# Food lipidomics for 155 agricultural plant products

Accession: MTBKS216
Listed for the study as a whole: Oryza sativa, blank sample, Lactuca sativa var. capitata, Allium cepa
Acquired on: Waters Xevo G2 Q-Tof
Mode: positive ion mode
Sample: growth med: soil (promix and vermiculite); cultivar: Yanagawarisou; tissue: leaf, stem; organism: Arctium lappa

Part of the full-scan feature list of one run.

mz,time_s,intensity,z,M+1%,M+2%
209.151,58,3.8e2,-,-,-
171.146,58,3.4e2,-,-,-
190.953,58,3.9e2,-,-,-
155.980,58,3.6e2,-,-,-
615.389,58,3.4e2,-,-,-
189.160,59,5.8e2,-,-,-
357.195,59,6.5e2,-,-,-
351.254,59,2.8e2,-,-,-
147.932,60,8.2e2,-,-,-
190.957,60,6.3e2,-,-,-
207.171,60,1.0e3,-,-,-
129.090,60,3.5e2,-,-,-
218.165,60,3.5e2,-,-,-
236.176,60,3.2e2,-,-,-
188.953,61,4.7e2,-,-,-
146.980,61,3.7e2,-,-,-
149.931,61,1.2e3,-,-,-
236.172,61,4.3e2,-,-,-
190.952,62,4.1e2,-,-,-
149.025,62,3.4e2,-,-,-
189.163,63,8.0e2,-,-,-
190.956,63,5.1e2,-,-,-
139.049,63,4.4e2,-,-,-
291.190,63,3.3e2,-,-,-
166.069,63,2.8e2,-,-,-
301.216,63,4.6e2,-,-,-
277.184,63,4.3e2,-,-,-
181.120,63,3.4e2,-,-,-
221.115,64,5.9e2,-,-,-
146.982,64,3.4e2,-,-,-
144.981,64,6.8e2,-,-,-
197.003,64,3.3e2,-,-,-
600.386,64,2.9e2,-,-,-
203.104,65,4.2e2,-,-,-
770.476,65,5.1e2,-,-,-
149.022,66,6.2e2,-,-,-
170.130,67,5.3e2,-,-,-
291.193,67,2.8e2,-,-,-
601.421,67,5.1e2,-,-,-
277.211,67,3.9e2,-,-,-
